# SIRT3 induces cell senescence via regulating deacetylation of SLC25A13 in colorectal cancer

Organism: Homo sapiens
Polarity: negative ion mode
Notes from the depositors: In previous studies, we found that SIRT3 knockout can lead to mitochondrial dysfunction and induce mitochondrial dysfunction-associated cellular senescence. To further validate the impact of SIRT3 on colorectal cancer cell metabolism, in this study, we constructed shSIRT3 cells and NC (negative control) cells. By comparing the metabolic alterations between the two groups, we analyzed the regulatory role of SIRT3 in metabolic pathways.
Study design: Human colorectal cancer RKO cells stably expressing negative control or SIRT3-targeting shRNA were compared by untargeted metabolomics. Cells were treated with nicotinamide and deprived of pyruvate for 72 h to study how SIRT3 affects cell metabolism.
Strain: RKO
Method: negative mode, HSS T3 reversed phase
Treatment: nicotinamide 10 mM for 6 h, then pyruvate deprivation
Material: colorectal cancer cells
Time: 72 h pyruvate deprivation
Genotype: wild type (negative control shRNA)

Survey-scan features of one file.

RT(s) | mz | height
815 | 138.9050 | 1.7e5
816 | 188.9314 | 1.5e6
816 | 349.8655 | 1.4e6
816 | 212.8832 | 8.3e5
816 | 325.8527 | 4.7e5
816 | 144.9414 | 3.8e5
816 | 347.8707 | 2.0e5
816 | 420.8394 | 1.7e5
816 | 172.0598 | 1.7e5
817 | 102.9468 | 1.2e6
817 | 186.8959 | 8.6e5
817 | 343.8186 | 4.4e5
817 | 191.9271 | 4.1e5
817 | 369.8412 | 2.3e5
817 | 299.8233 | 2.1e5
817 | 466.8149 | 1.8e5
817 | 368.8417 | 1.6e5
818 | 180.8979 | 1.5e6
818 | 91.0018 | 9.2e5
818 | 105.9340 | 7.4e5
818 | 321.8707 | 5.6e5
818 | 188.9476 | 2.5e5
818 | 306.8672 | 2.4e5
818 | 285.1250 | 1.7e5
818 | 104.9188 | 1.6e5
818 | 99.0432 | 1.6e5
818 | 499.7778 | 1.6e5
819 | 308.8627 | 1.8e6
819 | 170.8824 | 3.7e5
819 | 498.7820 | 3.6e5
819 | 314.8161 | 3.6e5
819 | 342.8426 | 3.0e5
819 | 408.7869 | 2.2e5
819 | 292.8950 | 2.0e5
820 | 195.9044 | 1.7e6
820 | 123.9445 | 1.1e6
820 | 213.9151 | 6.1e5
820 | 298.8338 | 2.5e5
820 | 161.8740 | 2.1e5
820 | 424.7818 | 1.8e5
820 | 315.8240 | 1.5e5
821 | 239.9023 | 1.5e6
821 | 178.9761 | 7.9e5
821 | 232.7626 | 2.4e5
821 | 230.7649 | 1.7e5
821 | 324.8569 | 1.6e5
822 | 305.8592 | 3.9e5
822 | 561.5378 | 2.9e5
823 | 134.0453 | 1.8e6
823 | 324.8447 | 7.5e5
823 | 240.9007 | 6.1e5
823 | 247.8912 | 3.2e5
823 | 199.8978 | 2.6e5
823 | 341.8345 | 2.4e5
823 | 225.8959 | 1.8e6
823 | 217.8640 | 1.6e6
823 | 242.8862 | 1.6e6
823 | 197.9008 | 8.9e5
823 | 214.8909 | 7.3e5
823 | 227.8930 | 5.5e5
823 | 157.8612 | 5.5e5
823 | 187.8719 | 4.4e5
823 | 219.8612 | 3.6e5
823 | 189.8689 | 3.2e5
823 | 213.8718 | 2.2e5
823 | 216.8879 | 1.9e5
823 | 337.8751 | 1.8e5
824 | 252.9150 | 2.0e6
824 | 232.8573 | 1.5e6
824 | 224.9198 | 1.2e6
824 | 269.9053 | 1.1e6
824 | 234.8544 | 9.4e5
824 | 241.9102 | 7.5e5
824 | 261.8735 | 6.3e5
824 | 244.8832 | 4.4e5
824 | 204.8623 | 2.6e5
824 | 206.8593 | 2.0e5
825 | 251.8446 | 2.0e6
825 | 134.8927 | 1.5e6
825 | 286.8954 | 1.3e6
825 | 278.8637 | 1.0e6
825 | 307.8426 | 9.6e5
825 | 231.8813 | 6.9e5
825 | 226.8226 | 5.7e5
825 | 201.9045 | 3.1e5
825 | 324.8330 | 2.3e5
825 | 233.8421 | 2.0e5
825 | 112.0385 | 1.8e5
826 | 494.7875 | 2.9e5
826 | 235.8424 | 2.6e5
827 | 116.9223 | 8.4e5
827 | 280.8236 | 5.5e5
827 | 174.9245 | 4.0e5
827 | 129.9344 | 3.4e5
827 | 364.7822 | 2.8e5
827 | 243.7891 | 2.7e5
827 | 407.7793 | 2.2e5
827 | 254.9899 | 2.0e5
827 | 171.9298 | 1.9e5
827 | 466.7925 | 1.8e5
827 | 113.0589 | 1.7e5
828 | 116.9192 | 1.8e6
828 | 163.8956 | 1.6e6
828 | 165.8926 | 5.7e5
828 | 379.7849 | 4.9e5
828 | 153.8667 | 4.1e5
828 | 241.7919 | 4.1e5
828 | 116.9687 | 3.9e5
828 | 362.7821 | 3.8e5
828 | 203.8433 | 3.7e5
828 | 358.8397 | 3.4e5
828 | 155.8637 | 3.0e5
828 | 282.8208 | 2.6e5
828 | 208.8235 | 2.2e5
828 | 206.8229 | 2.2e5
828 | 164.8957 | 2.1e5
828 | 262.8574 | 2.0e5
828 | 264.8580 | 1.9e5
828 | 403.7853 | 1.9e5
828 | 253.8181 | 1.8e5
828 | 784.1465 | 1.8e5
828 | 294.8293 | 1.6e5
829 | 295.7349 | 1.4e6
829 | 251.8208 | 5.8e5
829 | 288.8576 | 5.7e5
829 | 246.8626 | 5.5e5
829 | 196.8931 | 3.8e5
829 | 174.8622 | 2.9e5
829 | 258.8554 | 2.8e5
829 | 434.7125 | 2.8e5
829 | 283.7801 | 2.2e5
829 | 125.9270 | 2.2e5
829 | 305.7636 | 2.2e5
829 | 272.7873 | 2.1e5
829 | 183.9327 | 2.1e5
829 | 308.7464 | 2.0e5
829 | 462.7071 | 2.0e5
829 | 241.7565 | 1.9e5
829 | 197.8549 | 1.8e5
829 | 215.8444 | 1.6e5
829 | 307.7608 | 1.6e5
830 | 234.8184 | 2.1e6
830 | 132.9216 | 1.9e6
830 | 199.8493 | 1.9e6
830 | 297.7318 | 1.8e6
830 | 287.7746 | 1.7e6
830 | 257.8552 | 1.7e6
830 | 256.8450 | 1.6e6
830 | 113.9243 | 1.6e6
830 | 145.9217 | 1.4e6
830 | 136.8897 | 1.3e6
830 | 314.7827 | 1.3e6
830 | 387.6993 | 1.2e6
830 | 333.7798 | 8.8e5
830 | 341.7170 | 8.6e5
830 | 246.8851 | 8.6e5
830 | 236.8156 | 8.0e5
830 | 100.9240 | 7.9e5
830 | 212.9093 | 7.5e5
830 | 142.9271 | 7.3e5
830 | 357.7802 | 6.8e5
830 | 306.7483 | 6.6e5
830 | 189.8493 | 6.5e5
830 | 488.6326 | 6.5e5
830 | 259.8545 | 6.4e5
830 | 184.9143 | 6.0e5
830 | 171.9689 | 5.5e5
830 | 244.8474 | 5.3e5
830 | 338.7595 | 5.0e5
830 | 101.9318 | 4.9e5
830 | 361.7748 | 4.9e5
830 | 606.0717 | 4.9e5
830 | 97.9294 | 4.7e5
830 | 235.8187 | 4.6e5
830 | 215.8581 | 4.5e5
830 | 433.7041 | 4.1e5
830 | 335.9106 | 3.7e5
830 | 135.8928 | 3.5e5
830 | 275.8228 | 3.5e5
830 | 423.6758 | 3.5e5
830 | 406.6732 | 3.4e5
830 | 315.7818 | 3.2e5
830 | 384.7642 | 3.1e5
830 | 285.7795 | 3.1e5
830 | 133.9217 | 3.1e5
830 | 257.8451 | 3.0e5
830 | 188.8567 | 3.0e5
830 | 101.9222 | 2.9e5
830 | 318.8152 | 2.8e5
830 | 307.7486 | 2.6e5
830 | 191.8447 | 2.6e5
830 | 388.7986 | 2.5e5
830 | 323.7511 | 2.4e5
830 | 198.8628 | 2.3e5
830 | 220.8477 | 2.1e5
830 | 329.8370 | 2.1e5
830 | 243.7537 | 2.1e5
830 | 312.8344 | 2.0e5
830 | 350.7700 | 1.7e5
830 | 137.8899 | 1.7e5
830 | 131.9136 | 1.6e5
831 | 262.8499 | 7.4e5
831 | 233.8546 | 6.1e5
831 | 296.8185 | 4.7e5
831 | 333.7674 | 4.6e5
831 | 273.8259 | 4.3e5
831 | 162.9120 | 3.9e5
831 | 172.8617 | 3.1e5
831 | 255.8606 | 2.6e5
831 | 324.7508 | 2.5e5
831 | 220.8128 | 2.4e5
831 | 322.7538 | 2.4e5
831 | 433.6916 | 1.9e5
831 | 263.8480 | 1.7e5
831 | 374.7825 | 1.6e5
831 | 135.9691 | 1.6e5
832 | 101.0225 | 1.8e6
832 | 278.8398 | 5.4e5
832 | 205.8595 | 4.1e5
832 | 378.7769 | 3.5e5
832 | 201.9045 | 2.5e5
833 | 231.8813 | 3.4e5
833 | 124.0497 | 2.1e5
833 | 278.8636 | 1.9e5
833 | 268.8112 | 1.7e5
833 | 274.8577 | 1.6e5
834 | 323.0272 | 2.9e5
835 | 163.9270 | 2.0e5
835 | 226.9077 | 1.6e5
835 | 163.0605 | 1.6e5
836 | 631.9357 | 1.1e6
836 | 92.9271 | 1.7e5
837 | 92.0235 | 2.7e5
838 | 134.0453 | 1.8e6
838 | 103.9183 | 1.8e6
838 | 86.0229 | 3.5e5
838 | 375.8416 | 1.8e5
838 | 127.0494 | 1.8e5
839 | 109.0388 | 1.5e6
839 | 224.9075 | 7.0e5
839 | 136.0497 | 5.1e5
839 | 96.0072 | 4.9e5
839 | 107.0232 | 4.8e5
839 | 122.0340 | 3.7e5
839 | 82.0280 | 3.7e5
839 | 134.0341 | 3.6e5
839 | 148.0498 | 3.2e5
839 | 164.0447 | 2.8e5
839 | 140.0447 | 2.6e5
839 | 152.0447 | 2.6e5
839 | 108.0184 | 2.5e5
839 | 93.0075 | 2.0e5
839 | 138.0289 | 1.9e5
839 | 453.7846 | 1.6e5
840 | 187.8593 | 3.7e5
840 | 197.8882 | 3.4e5
840 | 188.9475 | 1.8e5
841 | 207.9171 | 1.4e6
841 | 324.8448 | 4.9e5
841 | 216.8752 | 3.9e5
841 | 195.9046 | 2.8e5
841 | 123.0181 | 2.6e5
841 | 132.8660 | 1.8e5
842 | 214.8785 | 1.3e6
842 | 125.0338 | 5.6e5
842 | 297.8258 | 3.4e5
842 | 189.8563 | 2.5e5
842 | 314.8161 | 1.8e5
843 | 98.9472 | 2.6e5
843 | 155.0444 | 2.5e5
843 | 341.8349 | 1.6e5
847 | 498.7819 | 2.4e5
849 | 84.0072 | 8.7e5
849 | 180.0398 | 2.2e5
850 | 141.0287 | 5.9e5
850 | 99.0181 | 4.4e5
850 | 143.0443 | 1.7e5
850 | 157.0236 | 1.6e5
851 | 101.0225 | 1.8e6
852 | 96.9677 | 1.4e6
852 | 113.0337 | 5.1e5
852 | 129.0286 | 2.6e5
853 | 130.0127 | 2.2e5
856 | 101.0225 | 2.1e6
856 | 134.0453 | 1.8e6
856 | 122.0228 | 1.1e6
862 | 100.0021 | 1.3e6
862 | 129.0174 | 9.7e5
862 | 103.0018 | 2.2e5
863 | 101.0225 | 2.1e6
863 | 91.0018 | 1.2e6
863 | 119.0331 | 4.2e5
866 | 96.9677 | 1.7e6
866 | 118.0127 | 1.8e5
869 | 134.0453 | 1.7e6
872 | 122.0228 | 1.1e6
880 | 122.0228 | 1.2e6
883 | 129.0174 | 7.8e5
885 | 101.0225 | 2.0e6
887 | 122.0228 | 1.1e6
887 | 131.0331 | 9.2e5
